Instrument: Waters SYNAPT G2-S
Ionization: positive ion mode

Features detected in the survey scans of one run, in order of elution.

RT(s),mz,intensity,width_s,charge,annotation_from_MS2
588,755.6732,9.4e3,30,-,
588,717.2542,9.1e3,51,-,
588,808.1109,8.6e3,46,-,
588,748.4541,8.2e3,39,-,
593,734.4672,1.5e4,48,-,
593,820.5154,1.5e4,69,-,
593,821.5178,1.5e4,26,-,
593,733.4678,1.4e4,26,-,
593,823.5125,1.4e4,64,-,
593,809.5212,1.1e4,35,-,
593,808.5761,1.1e4,33,-,
593,803.2987,8.6e3,26,-,
593,781.6925,8.3e3,30,-,
593,821.0228,6.2e3,47,-,
596,782.5629,2.6e4,26,1,
596,696.4423,1.5e4,68,1,
596,761.4755,1.5e4,26,-,
596,776.4788,1.1e4,37,-,
596,785.6855,1.1e4,39,-,
596,759.4654,1.0e4,42,-,
596,775.4734,9.8e3,38,-,
596,707.2627,9.5e3,42,-,
596,755.2786,9.5e3,25,-,
596,727.2491,9.5e3,47,-,
596,802.1049,8.3e3,38,-,
596,756.0679,8.1e3,59,-,
596,811.7020,7.7e3,33,-,
596,803.0984,7.4e3,68,-,
596,717.0549,6.7e3,50,-,
601,785.4886,1.8e4,59,1,
601,822.5145,1.4e4,55,-,
601,844.5318,1.4e4,60,-,
601,769.4859,1.4e4,112,-,
601,699.4359,1.3e4,26,-,
601,738.6545,1.1e4,30,-,
601,701.4380,1.1e4,38,-,
601,747.4587,1.1e4,51,-,
601,668.4181,9.5e3,72,-,
601,842.5354,9.3e3,25,-,
601,669.4218,9.0e3,38,1,
601,758.9833,8.5e3,77,-,
601,754.4875,8.2e3,30,-,
601,775.8886,8.2e3,43,-,
601,775.6894,7.8e3,38,-,
601,678.2422,7.7e3,26,-,
601,706.2747,6.6e3,17,-,
601,793.2996,5.9e3,38,-,
601,754.2898,5.7e3,35,-,
601,704.9321,5.7e3,30,-,
605,700.4382,1.5e4,60,-,
605,772.4935,1.3e4,72,-,
605,690.4365,1.1e4,59,-,
605,746.4761,9.5e3,85,-,
605,737.6622,9.2e3,30,-,
605,746.2851,8.7e3,21,-,
605,727.4682,8.3e3,76,-,
605,848.5425,8.1e3,30,-,
605,805.7022,7.9e3,33,-,
605,728.8614,7.9e3,21,-,
605,749.8702,7.7e3,21,-,
605,725.9573,6.4e3,67,-,
605,781.2966,6.4e3,42,-,
605,678.4351,6.3e3,63,-,
605,733.2881,5.7e3,25,-,
610,751.4820,1.4e4,56,-,
610,835.5316,1.4e4,54,-,
610,784.4921,1.4e4,68,-,
610,771.4841,1.2e4,46,-,
610,804.4975,1.1e4,38,-,
610,719.8584,9.6e3,17,-,
610,759.0710,8.8e3,42,-,
610,797.0970,8.5e3,17,-,
610,849.5385,8.2e3,50,-,
610,783.5036,7.9e3,42,-,
610,728.4522,7.8e3,64,-,
610,749.2723,7.8e3,21,-,
610,795.9032,7.7e3,46,-,
610,750.0661,7.1e3,59,-,
610,800.0948,6.8e3,26,-,
610,740.8685,6.3e3,21,-,
614,800.5055,1.3e4,46,-,
614,747.4729,1.2e4,59,-,
614,739.4756,9.8e3,59,-,
614,816.5182,9.4e3,81,-,
614,778.6887,6.9e3,33,-,
614,769.8882,5.8e3,42,-,
617,824.5316,9.8e3,51,-,
617,812.5237,7.9e3,71,-,
617,761.0795,6.1e3,37,-,
617,692.4396,6.1e3,21,-,
622,744.4613,1.1e4,24,-,
622,730.4653,1.0e4,38,-,
622,711.4498,9.8e3,79,-,
622,702.4428,9.1e3,45,-,
622,755.4854,8.3e3,26,-,
622,773.8832,7.1e3,50,-,
622,777.9849,7.1e3,16,-,
622,716.4563,7.1e3,70,-,
622,750.4771,6.8e3,58,-,
622,790.2974,6.6e3,41,-,
622,761.6748,6.5e3,17,-,
622,798.9080,6.4e3,38,-,
622,802.8995,6.2e3,38,-,
622,652.4111,6.1e3,21,-,
622,726.8494,6.0e3,26,-,
622,820.1155,4.9e3,21,-,
622,761.8812,4.5e3,17,-,
626,765.0702,7.1e3,22,-,
626,710.4569,6.9e3,76,-,
626,718.0438,6.6e3,24,-,
626,757.4889,6.2e3,38,-,
626,672.4199,6.1e3,17,-,
626,791.0949,5.9e3,17,-,
626,706.2397,5.8e3,38,-,
626,659.4126,5.6e3,53,-,
626,766.9853,5.4e3,72,-,
626,743.0753,5.4e3,21,-,
626,756.4590,5.3e3,54,-,
626,768.3016,5.0e3,75,-,
626,819.3226,5.0e3,26,-,
626,756.9717,4.9e3,38,-,
626,679.9228,4.5e3,17,-,
631,776.4838,1.1e4,29,-,
631,840.5320,1.1e4,29,-,
631,829.5282,1.0e4,45,-,
631,756.4837,7.9e3,63,-,
631,735.6546,7.6e3,55,-,
631,773.2851,7.2e3,17,-,
631,739.4632,6.9e3,24,-,
631,714.8473,6.7e3,17,-,
631,765.9931,6.4e3,45,-,
631,686.4397,6.4e3,33,-,
631,704.4388,6.2e3,67,-,
631,707.4562,6.1e3,58,-,
631,802.6984,5.9e3,58,-,
631,784.3004,5.8e3,29,-,
631,733.4745,5.6e3,62,-,
631,708.2501,5.5e3,17,-,
631,735.2623,5.4e3,62,-,
631,718.4626,5.2e3,29,-,
631,752.0769,5.0e3,17,-,
635,807.5117,9.5e3,43,-,
635,708.4523,8.0e3,33,-,
635,726.6494,6.4e3,26,-,
635,733.2776,6.3e3,29,-,
635,767.8722,5.2e3,24,-,
635,721.4402,5.2e3,75,-,
640,758.5643,2.1e4,24,1,
640,780.5463,1.6e4,29,1,
640,796.5137,1.1e4,46,1,
640,725.4619,1.0e4,58,-,
640,699.4467,8.0e3,50,-,
640,735.4671,7.7e3,43,-,
640,729.6507,7.6e3,55,-,
640,681.4321,7.4e3,79,-,
640,747.0691,7.2e3,24,-,
640,724.4686,6.7e3,38,-,
640,717.8497,6.5e3,24,-,
640,784.8929,5.9e3,29,-,
640,844.5439,5.4e3,46,-,
640,706.1107,5.2e3,21,-,
640,784.1018,5.1e3,17,-,
640,708.6474,4.9e3,26,-,
640,797.0953,4.8e3,24,-,
640,718.4405,4.8e3,29,-,
640,767.0847,4.7e3,21,-,
640,660.4095,4.7e3,55,-,
640,787.5084,4.6e3,45,-,
640,720.6467,4.4e3,29,-,
643,765.4860,7.0e3,50,-,
643,712.4523,6.1e3,33,-,
643,723.4644,5.8e3,45,-,
643,842.5399,5.7e3,21,-,
643,762.4955,5.5e3,55,-,
643,712.0413,4.9e3,33,-,
643,650.4074,4.7e3,70,-,
643,774.9802,4.3e3,50,-,
647,748.4711,7.0e3,71,-,
647,775.2967,6.8e3,17,-,
647,699.4341,6.7e3,46,-,
647,778.4870,5.4e3,41,-,
647,692.4284,4.9e3,38,-,
647,767.2868,4.4e3,33,-,
652,796.5051,1.1e4,58,-,
652,785.5030,7.0e3,26,-,
652,653.4077,6.1e3,50,-,
652,752.4692,6.1e3,70,-,
652,728.2728,5.5e3,33,-,
652,774.3096,4.7e3,24,-,
652,716.6116,4.2e3,55,-,
655,729.4640,9.4e3,46,-,
655,813.5103,5.9e3,58,-,
655,698.4369,5.4e3,99,-,
655,652.4152,4.6e3,17,-,
655,799.6991,4.6e3,24,-,
655,757.6855,4.5e3,21,-,
655,677.5846,4.5e3,50,-,
660,757.4795,7.6e3,22,-,
660,702.4523,4.8e3,58,-,
660,718.2842,4.5e3,50,-,
660,791.0894,4.3e3,21,-,
664,758.4825,6.3e3,46,-,
664,732.4702,5.0e3,34,-,
664,703.4469,4.7e3,49,-,
669,829.5190,6.1e3,33,-,
669,658.4134,5.4e3,33,-,
669,761.2785,4.8e3,50,-,
669,764.4857,4.7e3,46,-,
669,687.2599,4.5e3,16,-,
669,797.4885,4.5e3,37,-,
669,752.8737,4.4e3,25,-,
669,730.2891,4.4e3,58,-,
672,751.4810,6.7e3,58,-,
672,687.4294,5.9e3,37,-,
672,743.4746,5.1e3,62,-,
676,789.5018,6.2e3,46,-,
676,741.4782,5.8e3,41,-,
676,725.4538,4.9e3,66,-,
676,718.4512,4.6e3,49,-,
676,734.2710,4.5e3,41,-,
676,722.4604,4.5e3,70,-,
681,755.4844,4.7e3,34,1,
681,792.4977,4.7e3,37,-,
684,742.4768,4.4e3,29,-,
698,691.4395,5.3e3,41,-,
698,738.4674,5.1e3,46,-,
698,768.4862,4.8e3,32,-,
701,829.5218,1.3e4,12,1,
701,726.4656,4.8e3,53,-,
701,758.4709,4.5e3,29,-,
701,717.4559,4.3e3,53,-,
705,685.4313,8.1e3,24,-,
713,740.4668,4.2e3,61,-,
767,170.0962,4.6e3,162,-,
796,103.9558,1.6e4,21,-,
796,124.0871,1.2e4,58,-,
796,144.9822,9.1e3,21,-,
796,105.9541,8.3e3,26,-,
800,359.2381,4.2e3,54,-,
804,828.5456,4.9e4,17,1,C46H80NO8P [M+Na]+
804,806.5642,3.6e4,17,1,C46H81NO8P+
804,844.5193,2.9e4,12,1,
804,706.4381,7.4e3,26,-,
804,712.4382,7.3e3,12,-,
804,748.4648,6.9e3,17,-,
804,711.4414,6.6e3,12,-,
804,700.4376,5.9e3,21,-,
804,721.4428,5.5e3,12,-,
804,778.5305,5.2e3,17,-,
804,804.5457,5.0e3,17,-,
804,773.4799,4.4e3,21,-,
808,756.5503,7.0e3,14,-,
808,780.5495,6.5e3,22,-,
813,137.9646,4.4e3,20,-,
813,182.9615,4.3e3,12,-,
817,113.9640,6.3e4,32,1,
820,213.8886,4.2e3,20,1,
825,241.8833,6.7e3,20,-,
829,131.9301,7.0e3,13,-,
837,137.9876,2.4e4,49,1,
